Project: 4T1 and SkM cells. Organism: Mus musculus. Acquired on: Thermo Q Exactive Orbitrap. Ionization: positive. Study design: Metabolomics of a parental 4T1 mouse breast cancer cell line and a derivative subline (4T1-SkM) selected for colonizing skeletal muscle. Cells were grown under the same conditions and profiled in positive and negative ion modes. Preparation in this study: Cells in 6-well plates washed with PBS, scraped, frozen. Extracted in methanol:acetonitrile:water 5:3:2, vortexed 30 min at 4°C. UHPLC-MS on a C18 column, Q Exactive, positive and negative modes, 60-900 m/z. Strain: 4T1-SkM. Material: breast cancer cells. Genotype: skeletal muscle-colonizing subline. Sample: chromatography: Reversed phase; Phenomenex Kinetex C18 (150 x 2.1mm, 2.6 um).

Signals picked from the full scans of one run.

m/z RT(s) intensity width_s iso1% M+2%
325.610 109 2.4e5 2 - -
99.044 109 2.4e5 2 - -
103.039 109 2.3e5 2 - -
184.133 109 2.2e5 1 - -
246.170 109 2.1e5 2 - -
120.025 109 1.9e5 3 - -
440.076 109 1.6e5 2 - -
240.180 109 1.6e5 1 - -
230.591 109 1.6e5 1 - -
206.102 109 1.5e5 2 - -
145.101 109 1.5e5 1 - -
202.144 109 1.4e5 1 - -
193.036 109 1.4e5 1 - -
178.057 109 1.3e5 2 - -
689.187 109 1.2e5 2 - -
73.028 109 1.2e5 1 - -
185.096 109 1.2e5 1 - -
80.049 109 1.1e5 2 - -
651.209 109 1.0e5 1 - -
213.141 109 9.5e4 4 - -
263.127 109 9.3e4 2 - -
347.127 109 9.0e4 2 - -
671.213 109 8.7e4 1 - -
435.097 109 8.4e4 2 - -
681.242 109 7.4e4 1 - -
133.101 109 7.1e4 3 - -
295.117 109 6.4e4 1 - -
603.297 109 5.9e4 1 - -
139.112 109 5.9e4 8 - -
73.027 109 5.8e4 1 - -
121.023 109 4.9e4 2 - -
103.095 109 4.8e4 5 - -
260.021 109 3.1e5 2 - -
303.048 109 2.7e5 2 - -
197.053 109 2.4e5 2 - -
239.577 109 2.2e5 2 - -
169.051 109 2.1e5 2 - -
217.566 109 1.9e5 2 - -
401.073 109 1.9e5 2 - -
155.107 109 1.9e5 2 - -
152.028 109 1.7e5 2 - -
221.061 109 1.3e5 2 - -
645.268 109 1.2e5 1 - -
305.044 109 1.1e5 2 - -
394.071 109 1.0e5 2 - -
153.026 109 1.0e5 2 - -
109.065 109 9.2e4 2 - -
261.070 109 8.3e4 1 - -
348.201 109 7.3e4 2 - -
101.060 109 6.9e4 2 - -
173.117 109 6.2e4 2 - -
181.576 109 6.0e4 2 - -
212.074 109 5.4e4 2 - -
133.993 109 5.3e4 6 - -
384.104 109 4.9e4 2 - -
217.191 109 2.9e5 1 - -
109.101 109 2.5e5 2 - -
194.115 109 1.7e5 2 - -
116.107 109 1.4e5 8 - -
240.575 109 1.3e5 2 - -
127.112 109 1.2e5 2 - -
442.100 109 1.1e5 2 - -
403.068 109 8.8e4 2 - -
113.518 109 8.5e4 10 - -
137.096 109 6.0e4 3 - -
199.180 109 5.6e4 62 - -
122.060 109 3.7e4 5 - -
322.258 110 4.2e5 1 18 -
260.149 110 4.9e4 2 - -
168.999 110 3.9e4 4 - -
110.522 110 2.8e5 2 - -
158.190 110 1.1e5 2 - -
134.530 110 7.1e4 11 - -
187.126 110 3.3e4 7 - -
259.154 110 3.2e4 2 - -
306.263 110 3.5e5 2 15 -
296.243 110 1.9e5 2 - -
305.154 110 1.3e5 3 - -
117.066 110 9.5e4 15 - -
156.175 110 6.7e4 1 - -
350.290 110 6.1e4 3 - -
100.011 110 4.9e4 4 - -
149.988 110 4.6e4 4 - -
165.983 110 4.6e4 5 - -
184.485 110 4.2e4 3 - -
269.201 110 4.0e4 3 - -
171.006 110 3.9e4 4 - -
207.017 111 3.0e5 10 - -
200.012 111 2.9e5 5 - -
200.070 111 2.3e5 2 - -
217.979 111 1.8e5 6 - -
174.957 111 1.7e5 5 - -
209.013 111 1.5e5 6 - -
226.146 111 1.4e5 1 - -
184.099 111 1.3e5 1 - -
287.196 111 1.1e5 1 - -
232.190 111 1.1e5 2 - -
225.138 111 9.9e4 3 - -
313.164 111 8.6e4 1 - -
132.032 111 8.4e4 10 - -
